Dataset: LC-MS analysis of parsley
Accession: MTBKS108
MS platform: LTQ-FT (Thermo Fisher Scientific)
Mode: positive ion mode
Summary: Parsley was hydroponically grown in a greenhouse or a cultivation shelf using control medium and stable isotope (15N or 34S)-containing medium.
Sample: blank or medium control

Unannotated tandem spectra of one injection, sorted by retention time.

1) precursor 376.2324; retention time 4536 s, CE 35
366.8481=11;
359.0665=68;
358.2725=100;
357.0357=15;
341.3506=40;
334.0488=12;
327.0184=19;
324.9225=5;
322.8900=5;
321.2107=16;
313.0914=20;
269.1466=4;
245.9866=11;
234.0138=4;
209.0443=8;
205.2481=6;
191.0656=11;
183.0372=7

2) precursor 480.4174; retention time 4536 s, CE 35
463.3490=42;
462.2682=100;
444.5351=50;
438.9903=18;
431.1780=17;
420.3981=39;
418.2847=15;
394.2759=13;
392.1483=10;
385.0670=11;
359.1454=12;
350.0789=19;
346.9907=18;
312.9673=16;
311.3116=12;
267.0206=17;
265.1830=29;
182.9461=12

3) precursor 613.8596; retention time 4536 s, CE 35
596.2895=64;
595.2556=47;
562.0660=67;
555.1227=45;
499.4346=52;
495.4514=45;
486.2106=45;
481.3867=56;
479.4008=68;
451.2314=48;
450.3388=49;
425.1779=91;
423.2104=100;
397.8030=50;
380.3919=50;
369.1000=45;
349.1907=46;
251.0753=47

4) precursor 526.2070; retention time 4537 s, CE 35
509.3454=47;
508.4119=75;
507.4797=100;
482.6902=77;
481.5058=29;
468.5612=58;
467.6899=66;
460.5085=25;
452.4299=31;
424.2468=25;
419.3787=86;
394.1744=34;
367.4470=47;
336.1072=77;
320.2132=30;
312.8207=26;
280.0568=26;
265.2629=31

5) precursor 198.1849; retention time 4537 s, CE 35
180.1151=26;
134.9224=23;
128.0094=29;
125.0728=23;
121.0425=52;
114.0782=37;
111.0289=32;
106.9869=62;
99.9578=34;
96.9657=78;
95.0010=44;
93.0116=50;
86.0070=19;
82.9984=100;
80.9390=53;
78.8896=23;
68.9923=51;
66.9156=19

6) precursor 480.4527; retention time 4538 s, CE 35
463.1737=100;
462.0534=48;
430.7371=16;
421.4047=29;
420.3892=15;
406.2305=19;
393.1389=18;
382.2952=14;
367.3536=25;
365.3007=18;
362.0517=18;
356.1444=15;
348.4161=16;
342.0063=13;
337.2674=36;
322.2970=13;
296.1722=15;
287.1490=17

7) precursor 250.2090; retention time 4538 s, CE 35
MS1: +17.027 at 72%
232.0999=64;
222.1709=12;
208.9694=19;
207.8059=20;
206.0495=8;
204.2085=29;
191.1122=7;
176.0730=6;
174.0201=100;
172.9873=71;
169.8499=7;
166.2058=6;
162.1611=7;
136.0949=10;
132.1050=6;
124.0115=7;
116.9628=5;
115.9873=29

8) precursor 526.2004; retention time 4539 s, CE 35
509.4002=58;
508.5665=100;
507.8598=99;
498.9788=27;
485.0012=47;
468.3264=34;
467.3389=32;
449.1599=31;
444.2103=28;
391.2505=46;
367.8042=38;
339.9979=44;
333.9539=34;
306.2748=26;
301.0974=29;
297.2959=43;
237.1885=45;
167.0716=28

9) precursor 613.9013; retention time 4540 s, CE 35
595.6320=100;
577.6329=57;
555.2715=31;
539.3394=45;
524.0143=24;
497.3685=30;
495.3431=38;
441.2869=56;
427.4567=50;
393.3497=29;
381.2325=28;
367.3120=39;
353.2854=50;
323.0044=37;
295.1159=25;
277.1394=28;
223.0639=34;
206.1933=52

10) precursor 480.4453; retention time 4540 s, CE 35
463.1599=29;
462.2325=100;
445.2509=21;
443.9720=8;
438.1440=8;
434.2823=22;
433.0270=9;
423.1634=17;
420.3394=8;
418.4189=10;
402.4691=9;
380.1583=9;
334.3303=8;
332.1774=16;
292.9635=10;
249.7819=9;
197.0587=7;
172.1047=7

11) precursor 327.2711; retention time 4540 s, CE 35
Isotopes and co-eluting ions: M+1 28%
311.3510=8;
310.2449=100;
300.1296=5;
296.9674=4;
293.0402=3;
292.2078=8;
281.9865=3;
268.1449=3;
250.1497=9;
249.1108=3;
228.1726=3;
221.9995=4;
213.8884=5;
183.1927=3;
129.1537=3;
110.8603=3;
110.0672=2;
96.9210=3

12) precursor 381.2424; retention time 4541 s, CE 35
372.8365=5;
364.3578=5;
363.2554=100;
347.3091=3;
346.2854=8;
345.3102=3;
337.3901=5;
335.2598=8;
327.2789=2;
323.2822=10;
321.2241=8;
305.3740=2;
293.3284=9;
267.1161=4;
223.1385=2;
208.9618=2;
195.1516=2;
136.8682=3

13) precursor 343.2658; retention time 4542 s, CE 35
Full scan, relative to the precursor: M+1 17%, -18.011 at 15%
325.1856=100;
307.3120=3

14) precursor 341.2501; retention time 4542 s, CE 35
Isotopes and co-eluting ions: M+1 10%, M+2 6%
323.2226=100;
305.2316=5;
299.3153=2;
295.2616=2;
247.2215=5;
231.1644=2;
217.2399=2;
209.0042=1;
183.1705=2;
169.0184=1;
161.0576=2;
157.0345=1;
149.1311=2;
147.0422=2;
143.0262=2;
135.1189=4;
122.9821=2;
120.9967=3

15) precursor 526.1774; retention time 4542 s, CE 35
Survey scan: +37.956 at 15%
509.2764=16;
508.3107=100;
490.7092=15;
489.5978=21;
481.9284=25;
480.2053=19;
467.0000=22;
463.4388=45;
459.3404=28;
438.2781=13;
409.2397=21;
407.3047=44;
351.0887=30;
338.3187=13;
323.2349=18;
311.2932=25;
293.2169=89;
253.1008=13

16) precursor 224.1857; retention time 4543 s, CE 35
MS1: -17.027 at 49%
208.0525=5;
207.0683=47;
200.8972=4;
182.8317=100;
179.9257=1;
177.9554=3;
124.1104=1

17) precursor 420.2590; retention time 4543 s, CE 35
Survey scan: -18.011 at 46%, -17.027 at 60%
403.1728=86;
402.4005=100;
401.6531=31;
389.1858=29;
385.3490=20;
383.9012=44;
371.1375=14;
362.2773=19;
345.3506=16;
339.0792=13;
325.2966=18;
281.6928=18;
274.7897=13;
219.1960=20;
179.0771=24;
155.1688=14;
150.1288=13;
148.9030=23

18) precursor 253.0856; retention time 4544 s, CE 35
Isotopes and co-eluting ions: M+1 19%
239.1517=2;
238.0620=14;
235.1467=13;
225.2086=17;
217.0488=4;
206.9782=1;
197.1050=6;
193.1596=2;
185.0836=4;
181.9779=2;
179.0849=4;
176.9267=1;
152.1271=6;
151.0259=100;
141.1054=2;
128.9988=10;
123.1110=1;
103.0843=2

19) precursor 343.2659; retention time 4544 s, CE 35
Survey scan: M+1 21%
325.2298=100;
307.2267=5;
123.1278=1

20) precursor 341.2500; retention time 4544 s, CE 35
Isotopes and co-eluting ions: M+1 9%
323.1876=100;
305.2020=5;
299.1756=2;
283.1281=1;
247.3058=4;
231.1502=2;
217.1563=1;
197.0407=1;
189.1709=1;
183.0268=2;
175.1343=2;
172.9474=1;
160.9909=1;
149.1004=2;
147.0902=2;
135.0763=2;
121.0292=3;
109.0160=2

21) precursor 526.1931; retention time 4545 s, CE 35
509.3741=14;
508.4468=100;
507.7239=58;
482.1064=14;
467.4650=27;
465.5062=16;
462.8403=42;
451.2639=41;
435.7383=35;
431.1727=20;
392.1213=38;
326.2733=25;
311.0089=22;
308.1740=15;
295.9860=15;
249.0639=15;
245.2650=17;
225.1825=13

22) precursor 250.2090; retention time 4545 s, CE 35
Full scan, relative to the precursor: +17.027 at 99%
240.7951=10;
233.1259=15;
232.1147=32;
222.2701=5;
220.0867=4;
209.1055=7;
199.1785=5;
180.1107=6;
175.9940=17;
175.0285=4;
174.0221=100;
173.2137=36;
136.0471=6;
134.9207=6;
118.1590=6;
117.0634=5;
115.0857=20;
102.0961=9

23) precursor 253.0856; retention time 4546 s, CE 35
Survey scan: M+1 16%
239.0151=2;
238.0993=10;
234.9783=17;
225.2498=8;
217.1437=7;
211.0831=4;
197.0432=6;
185.2010=3;
183.0249=3;
178.9607=2;
177.1161=3;
169.0892=2;
167.1518=4;
152.0045=5;
150.9688=100;
128.9709=10;
123.0739=2;
104.9362=2

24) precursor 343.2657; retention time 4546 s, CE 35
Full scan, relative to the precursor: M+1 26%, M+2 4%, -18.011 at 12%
325.2186=100;
307.1892=3;
247.1931=2

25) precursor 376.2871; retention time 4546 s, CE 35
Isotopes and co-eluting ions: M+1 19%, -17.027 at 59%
359.1795=49;
358.4127=100;
341.3153=50;
331.3882=13;
327.3709=30;
322.2187=14;
314.8957=6;
313.0992=14;
294.9337=6;
290.3118=8;
286.2072=6;
201.2514=7;
195.2159=10;
193.2459=8;
171.2029=7;
168.0155=10;
134.8480=7;
127.0680=14

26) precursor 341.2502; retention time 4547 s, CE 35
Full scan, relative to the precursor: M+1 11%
323.2391=100;
305.0942=5;
299.3032=1;
295.2003=2;
247.2494=4;
245.2570=2;
231.0821=2;
217.1344=2;
211.1325=1;
177.1438=1;
161.1077=1;
149.0331=2;
147.0611=2;
135.0398=4;
122.9562=1;
121.0820=3;
109.0119=2;
107.0153=2

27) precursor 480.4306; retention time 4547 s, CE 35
463.2829=18;
462.3533=100;
453.2731=11;
445.1165=23;
427.1667=12;
423.2515=8;
420.5083=28;
409.1215=11;
407.9601=7;
403.2668=11;
392.3439=23;
390.4298=7;
379.1209=20;
377.4015=11;
367.2075=8;
305.2740=7;
295.1534=20;
185.1350=7

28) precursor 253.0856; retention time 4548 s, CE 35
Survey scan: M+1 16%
238.0943=17;
235.1553=14;
225.0804=10;
217.0853=6;
211.1272=3;
197.0806=4;
195.0801=3;
185.1912=2;
182.0814=2;
180.1860=2;
179.1649=4;
169.0181=3;
166.9087=2;
165.0069=2;
152.0151=3;
150.9603=100;
128.9541=10;
122.9960=2

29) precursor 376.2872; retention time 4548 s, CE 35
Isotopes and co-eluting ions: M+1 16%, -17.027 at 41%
359.1565=100;
357.8066=31;
348.3479=32;
345.0305=15;
340.8258=42;
339.3212=12;
315.7986=27;
313.2314=30;
299.1544=21;
292.7569=22;
265.2086=11;
222.7716=19;
193.0156=17;
169.0585=37;
165.0152=12;
162.9608=14;
156.8258=20;
116.9609=13

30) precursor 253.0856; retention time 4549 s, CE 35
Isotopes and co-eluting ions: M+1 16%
240.2756=4;
239.1287=24;
238.1402=7;
237.0903=17;
236.2594=24;
234.9527=7;
226.2052=12;
225.1833=12;
218.2776=6;
198.1155=13;
195.0718=8;
179.0811=6;
178.0399=4;
167.8972=5;
151.9857=68;
150.9806=100;
129.9441=8;
128.9001=12

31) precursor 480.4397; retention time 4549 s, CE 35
463.3724=42;
462.3658=100;
451.8813=10;
444.8040=21;
439.1518=26;
423.4597=19;
422.1620=11;
416.7659=24;
414.7411=11;
395.0189=13;
375.1038=14;
351.2044=11;
308.3223=18;
291.0082=14;
253.0480=19;
194.0679=19;
182.2166=19;
160.9306=11

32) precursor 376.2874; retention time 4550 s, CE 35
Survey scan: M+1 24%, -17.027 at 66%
359.0029=100;
358.3498=98;
344.9763=44;
341.2708=42;
332.2177=9;
320.3696=29;
316.3459=23;
306.2148=14;
297.9885=12;
278.2581=11;
231.2743=10;
223.0759=24;
198.9500=8;
169.1753=7;
138.8760=18;
124.8826=18;
109.1349=13;
106.8939=13

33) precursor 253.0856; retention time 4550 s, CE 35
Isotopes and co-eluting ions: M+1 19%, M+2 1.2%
239.2034=25;
237.2683=6;
236.2932=22;
226.1577=11;
212.0386=2;
211.1548=4;
200.1178=4;
198.1055=6;
180.0871=5;
171.0554=3;
167.1951=5;
155.0705=3;
152.0155=77;
150.9098=100;
130.0212=10;
129.0265=6;
108.0307=3;
95.9432=5

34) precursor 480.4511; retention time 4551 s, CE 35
463.1597=19;
462.2918=100;
452.4615=8;
449.1646=7;
445.0282=35;
444.3616=9;
435.5195=7;
434.1397=20;
420.0872=14;
379.1749=10;
375.3440=7;
316.9917=6;
300.9850=19;
295.1496=18;
291.9497=13;
196.9651=8;
179.2197=8;
166.1097=10

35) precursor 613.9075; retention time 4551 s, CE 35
596.3721=67;
595.3994=100;
594.5870=18;
581.6065=18;
578.3880=18;
566.2077=12;
555.3476=21;
553.2661=25;
525.3674=13;
497.3729=13;
472.7053=16;
439.5082=13;
409.2012=24;
365.2319=24;
341.3768=27;
323.2914=25;
309.3222=24;
251.0473=14

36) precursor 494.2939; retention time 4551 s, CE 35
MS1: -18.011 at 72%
477.0799=46;
476.3339=100;
465.1696=25;
462.1408=22;
449.8939=22;
445.0315=24;
437.4361=22;
435.9676=23;
432.5203=21;
422.0602=24;
420.2490=25;
395.3880=25;
382.7928=23;
380.2747=22;
366.1166=18;
337.6609=29;
321.0598=21;
292.2299=51

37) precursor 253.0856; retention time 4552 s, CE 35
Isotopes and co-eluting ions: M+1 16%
239.1768=28;
238.2661=5;
237.0525=13;
236.0951=23;
235.1701=5;
226.0883=12;
217.9626=5;
213.0099=8;
197.8703=11;
186.0232=4;
183.0600=3;
180.1135=4;
168.0174=5;
153.0416=4;
151.9736=65;
150.9147=100;
129.0434=11;
124.0396=6

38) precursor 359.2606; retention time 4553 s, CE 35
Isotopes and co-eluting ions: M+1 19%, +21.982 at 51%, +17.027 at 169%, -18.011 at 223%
342.2999=3;
341.1765=100;
323.3824=4;
318.0947=2;
313.3127=7;
303.1625=3;
302.2704=2;
276.8910=3;
271.2041=6;
265.1686=5;
251.2889=12;
247.2677=3;
229.1057=2;
224.9630=3;
183.2111=2;
135.0784=3;
123.1499=2;
108.9701=2

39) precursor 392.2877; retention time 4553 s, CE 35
375.2328=20;
374.2434=35;
361.1064=8;
343.0339=9;
332.9998=6;
325.0314=7;
310.1231=7;
309.2188=5;
300.2579=6;
293.1544=8;
280.0952=25;
265.1928=6;
223.1019=7;
199.2455=6;
197.0145=10;
166.9219=28;
149.9417=85;
148.8853=100

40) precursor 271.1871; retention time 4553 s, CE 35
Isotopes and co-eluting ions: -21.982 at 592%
253.1618=100;
235.1597=3;
229.0949=3;
225.0067=6;
215.1286=6;
213.2125=4;
211.1881=6;
197.2119=3;
193.1507=4;
183.1965=3;
171.1050=5;
156.9308=7;
146.9500=3;
143.0534=2;
137.0255=2;
129.0027=3;
122.9385=2;
76.9354=4

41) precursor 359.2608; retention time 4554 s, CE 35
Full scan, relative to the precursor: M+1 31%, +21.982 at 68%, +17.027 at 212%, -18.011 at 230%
350.7990=3;
350.1168=4;
341.9881=7;
341.2418=100;
313.1609=7;
312.1659=1;
298.9512=1;
298.2403=2;
294.2517=1;
282.7934=2;
271.3191=4;
270.2811=4;
250.7852=2;
224.8288=1;
148.9485=2;
140.8603=3;
137.0015=2;
135.0471=2

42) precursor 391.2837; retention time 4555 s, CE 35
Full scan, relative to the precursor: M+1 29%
375.1595=12;
374.4134=21;
364.1620=13;
343.2656=21;
338.9584=5;
335.9415=5;
335.0532=6;
334.1427=5;
327.1286=7;
283.2569=6;
280.0330=36;
278.9857=18;
255.7216=5;
243.2505=5;
168.0867=17;
166.9209=10;
150.0493=39;
148.9164=100

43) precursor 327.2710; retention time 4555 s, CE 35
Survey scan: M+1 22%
311.1599=100;
297.1792=9;
293.2036=6;
287.6956=9;
283.0187=7;
255.1725=17;
252.9625=25;
250.8902=23;
229.0957=4;
215.1326=5;
201.0715=3;
196.9429=5;
183.1028=5;
181.0508=5;
174.9163=6;
144.9085=5;
132.8379=4;
122.9959=4

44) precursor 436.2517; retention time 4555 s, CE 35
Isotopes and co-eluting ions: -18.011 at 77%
418.4530=100;
417.8300=16;
417.2162=16;
416.4846=25;
408.3066=20;
400.8324=30;
400.0045=17;
394.8871=18;
377.3548=16;
348.2324=34;
277.1049=17;
274.1578=17;
263.1431=15;
245.2703=15;
232.0992=25;
231.0915=24;
190.9050=17;
179.1668=20

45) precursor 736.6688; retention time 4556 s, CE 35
718.9804=47;
718.1235=100;
700.7916=34;
700.1543=87;
693.3288=60;
692.3848=66;
677.5818=35;
620.1218=36;
596.7244=78;
565.3402=36;
476.2234=39;
434.3372=58;
424.2269=53;
414.1717=45;
383.8057=33;
369.2644=34;
294.3510=38;
225.1217=73

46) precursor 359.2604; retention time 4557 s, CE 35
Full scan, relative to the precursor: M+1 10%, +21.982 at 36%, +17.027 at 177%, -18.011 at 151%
341.9431=3;
341.1696=100;
327.1639=2;
323.2002=5;
315.2159=4;
313.2166=4;
295.8658=2;
295.2193=2;
288.9045=2;
271.2447=4;
269.3152=2;
268.0337=2;
255.1777=3;
221.1620=2;
211.0686=2;
205.2496=1;
169.0119=3;
133.0257=4

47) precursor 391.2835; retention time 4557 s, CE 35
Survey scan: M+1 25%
382.7234=7;
375.1978=6;
374.3484=68;
356.9899=11;
350.8401=8;
346.2998=8;
343.1921=17;
336.3694=14;
279.7829=42;
278.9194=8;
262.1137=8;
260.7488=19;
225.1510=11;
166.9943=41;
150.0007=61;
148.9016=100;
138.9703=10;
122.9864=15

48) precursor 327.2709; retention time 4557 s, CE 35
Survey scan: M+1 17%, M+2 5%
320.2684=4;
317.7307=3;
311.3400=100;
301.1567=3;
297.2844=13;
287.8315=10;
283.1932=5;
267.2154=5;
255.1010=19;
252.9175=35;
250.9368=18;
239.2893=3;
201.2461=3;
183.0634=12;
174.8716=4;
156.9940=7;
137.0524=5;
133.0935=3

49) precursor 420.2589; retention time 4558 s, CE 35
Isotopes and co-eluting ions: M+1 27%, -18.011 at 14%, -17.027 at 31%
403.1878=21;
402.3002=100;
390.3853=19;
384.9313=56;
378.0790=23;
376.0407=11;
362.3863=11;
312.9676=10;
292.9820=13;
275.0033=11;
272.9684=16;
253.2068=8;
252.3096=11;
167.1001=15;
154.0087=11;
149.0198=18;
125.0401=11;
123.0793=8

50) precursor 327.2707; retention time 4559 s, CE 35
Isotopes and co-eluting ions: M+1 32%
312.2533=5;
311.2213=100;
297.9084=4;
297.2244=8;
295.2301=5;
293.2894=4;
287.8623=9;
283.2031=8;
267.0930=5;
255.1284=18;
252.7924=33;
250.9706=11;
249.2697=5;
223.0941=4;
197.0284=8;
183.0561=6;
180.9999=6;
175.0292=7

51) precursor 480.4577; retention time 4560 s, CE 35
464.3515=10;
462.3692=100;
449.0938=13;
426.8931=11;
423.3404=8;
422.1230=36;
421.0912=52;
420.2862=8;
406.1508=10;
378.0479=11;
375.0825=16;
352.9379=9;
324.0801=9;
278.7691=10;
278.0727=10;
265.1118=28;
231.9571=13;
197.0330=13

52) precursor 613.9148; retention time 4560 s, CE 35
596.2736=52;
595.3998=100;
570.4788=34;
556.3752=31;
555.4943=44;
553.2377=58;
541.4404=42;
511.0618=26;
495.5264=34;
484.7593=35;
425.2551=45;
399.4521=41;
367.2794=62;
323.2250=30;
307.0095=37;
305.3092=27;
265.0878=52;
241.1544=35

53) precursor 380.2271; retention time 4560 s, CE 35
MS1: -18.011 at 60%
372.2964=8;
370.7689=11;
363.2963=17;
362.2415=100;
344.8057=4;
339.1734=5;
337.0484=4;
334.9230=9;
334.2024=4;
323.2802=3;
264.9155=6;
230.2049=4;
228.0217=5;
224.2178=5;
196.9733=7;
195.0987=4;
182.0204=3;
122.9279=3

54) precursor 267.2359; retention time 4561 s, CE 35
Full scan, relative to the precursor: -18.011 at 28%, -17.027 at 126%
252.1288=8;
251.0348=9;
249.1531=100;
239.1119=31;
231.1139=22;
226.7508=8;
225.1976=12;
220.7787=11;
211.1592=10;
209.1145=32;
203.0544=8;
170.9536=8;
168.9916=20;
163.0074=9;
149.0518=9;
123.0071=21;
109.0093=10;
94.9849=15

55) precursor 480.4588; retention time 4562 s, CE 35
463.3836=56;
462.4616=100;
457.5144=21;
451.8718=22;
445.1590=35;
444.1557=25;
422.3351=48;
421.1542=21;
417.2232=24;
397.7654=31;
392.2816=28;
380.2785=21;
365.1644=27;
346.2720=23;
340.3297=33;
307.2986=28;
282.1334=26;
155.9953=23

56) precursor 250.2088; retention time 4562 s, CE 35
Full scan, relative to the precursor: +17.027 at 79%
233.1074=10;
232.1812=33;
221.9514=9;
208.9561=14;
204.1343=23;
179.9588=18;
173.9968=100;
172.8566=34;
151.9034=7;
146.1456=6;
136.1250=11;
134.8581=8;
118.9593=6;
118.0581=14;
116.8357=11;
116.0351=13;
114.9933=12;
101.0987=6

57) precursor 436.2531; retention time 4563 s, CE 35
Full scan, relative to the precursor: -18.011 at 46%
419.2000=89;
418.4228=100;
400.8759=27;
394.8078=23;
394.0323=24;
390.8867=25;
390.0987=41;
389.3268=36;
379.2981=36;
378.3516=31;
377.2500=32;
374.3644=23;
358.2974=17;
309.2083=19;
300.8218=20;
193.1815=35;
175.1340=17;
156.9945=36

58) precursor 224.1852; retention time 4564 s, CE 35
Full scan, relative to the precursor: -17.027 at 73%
208.0678=9;
207.0029=54;
200.8715=6;
182.9416=100;
180.0349=2;
178.0252=2

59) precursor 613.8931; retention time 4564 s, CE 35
596.8306=76;
595.6537=94;
585.3235=60;
581.3190=75;
568.3290=73;
567.5247=75;
554.9714=62;
553.0164=79;
541.2931=60;
539.2198=96;
499.3665=73;
481.5013=72;
413.1229=62;
408.9694=63;
367.3152=54;
349.3074=100;
309.2062=72;
295.2982=85

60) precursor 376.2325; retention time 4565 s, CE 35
358.9781=39;
358.3232=80;
345.0388=9;
341.0849=100;
330.1750=15;
326.2574=8;
325.0735=17;
299.2972=11;
298.0497=12;
258.9626=9;
227.0253=14;
215.0226=7;
205.2005=7;
193.0243=10;
173.1443=10;
171.0648=9;
149.9506=10;
125.0392=23

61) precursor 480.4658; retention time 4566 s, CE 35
463.2181=66;
462.3513=100;
444.9392=14;
444.2785=17;
435.4919=16;
423.2880=16;
422.3127=18;
406.9204=16;
405.8656=21;
377.3093=13;
360.2865=12;
352.3486=12;
305.0076=11;
297.3208=14;
294.2456=15;
267.1314=11;
253.1580=11;
249.1886=27

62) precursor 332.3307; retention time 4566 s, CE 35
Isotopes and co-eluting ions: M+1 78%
315.3779=2;
314.7577=31;
300.8078=2;
297.0154=5;
290.9550=3;
290.2291=1;
287.2038=2;
256.1611=2;
255.1996=3;
227.0406=2;
225.1115=2;
215.1375=1;
212.1991=97;
169.0336=1;
143.1753=2;
118.9704=100;
116.9656=8;
109.1223=2

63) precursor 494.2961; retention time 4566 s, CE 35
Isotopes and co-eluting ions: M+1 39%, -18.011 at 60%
477.4159=46;
476.3228=100;
459.0405=30;
448.0827=42;
444.9571=21;
432.4915=26;
430.3455=12;
409.2772=13;
406.3296=33;
401.4253=22;
380.3424=11;
369.1276=13;
354.2324=13;
325.3103=14;
294.2907=17;
289.0191=11;
254.9359=11;
201.0488=12

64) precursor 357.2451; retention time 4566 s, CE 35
339.2642=100;
333.8725=2;
325.2783=3;
321.1647=6;
315.8378=2;
315.1841=3;
311.2593=2;
299.1223=2;
285.2300=2;
283.0688=5;
269.3047=2;
265.1881=3;
225.1957=3;
209.2134=4;
170.8689=1;
147.1148=2;
137.0905=1;
111.0551=2

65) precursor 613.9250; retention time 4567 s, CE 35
596.5351=36;
595.3499=100;
587.7748=49;
566.3163=47;
556.2653=28;
539.2919=25;
480.8052=26;
477.4913=25;
463.1104=30;
455.4216=37;
423.3355=28;
415.2703=37;
398.2936=27;
367.2421=39;
351.3828=40;
292.2009=35;
267.2289=33;
235.1737=30

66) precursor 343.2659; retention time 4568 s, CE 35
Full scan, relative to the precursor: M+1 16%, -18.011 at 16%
325.2363=100;
307.3138=4;
301.1461=1;
123.0209=1

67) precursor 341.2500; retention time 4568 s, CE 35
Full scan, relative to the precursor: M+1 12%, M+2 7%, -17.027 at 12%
323.2103=100;
305.2178=5;
299.2286=2;
295.1612=1;
247.2568=6;
245.1961=2;
217.0396=1;
183.0300=2;
177.1834=1;
172.9884=1;
169.0273=2;
163.1726=1;
147.0546=1;
142.9664=1;
135.0888=3;
123.0459=2;
121.0642=3;
109.0698=1

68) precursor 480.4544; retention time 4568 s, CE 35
462.4750=100;
445.1267=11;
439.1242=8;
422.2352=10;
421.3151=14;
419.2484=10;
418.1735=14;
410.9005=14;
409.2147=13;
393.3549=14;
387.8563=10;
382.8145=11;
336.1721=13;
307.2922=13;
248.1491=7;
236.1704=14;
186.0558=10;
177.0381=10

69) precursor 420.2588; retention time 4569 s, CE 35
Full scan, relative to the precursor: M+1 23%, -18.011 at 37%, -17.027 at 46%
402.4319=100;
401.8275=76;
385.1293=72;
374.0400=19;
370.6505=24;
360.9760=21;
357.0610=24;
353.3997=30;
346.2281=30;
338.9162=19;
326.9119=23;
307.1430=19;
271.9975=23;
269.0845=18;
249.0163=21;
236.9932=24;
228.0812=27;
168.8990=26

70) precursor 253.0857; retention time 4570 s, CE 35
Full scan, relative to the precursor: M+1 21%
239.2094=4;
238.1371=16;
235.1864=26;
225.0618=8;
217.1613=13;
210.9980=2;
207.1603=3;
197.0358=7;
185.0029=4;
181.9323=2;
167.1559=6;
165.1006=2;
152.0825=8;
151.0060=100;
146.9111=3;
129.0408=11;
111.0633=2;
102.8811=2

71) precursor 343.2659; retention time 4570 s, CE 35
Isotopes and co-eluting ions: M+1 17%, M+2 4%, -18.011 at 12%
325.2025=100;
307.2160=3

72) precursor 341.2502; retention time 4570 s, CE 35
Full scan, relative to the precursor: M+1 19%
323.2433=100;
305.2769=5;
247.2508=5;
245.2639=2;
217.1167=2;
205.1967=1;
187.1505=1;
183.0276=1;
175.0032=1;
162.9559=1;
161.0424=2;
157.0454=1;
151.0050=1;
149.0830=2;
147.0588=2;
135.0795=4;
121.0295=3;
108.9876=3

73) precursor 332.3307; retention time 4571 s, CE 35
314.9711=9;
314.2287=7;
300.2020=2;
296.9714=2;
283.0674=1;
276.2755=1;
272.1763=1;
254.7981=3;
157.0691=1;
118.9589=100;
117.0737=6;
115.0678=1

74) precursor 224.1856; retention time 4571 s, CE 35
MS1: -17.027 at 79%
208.1318=6;
207.1154=46;
206.2474=4;
200.8324=5;
182.8986=100;
178.1525=3
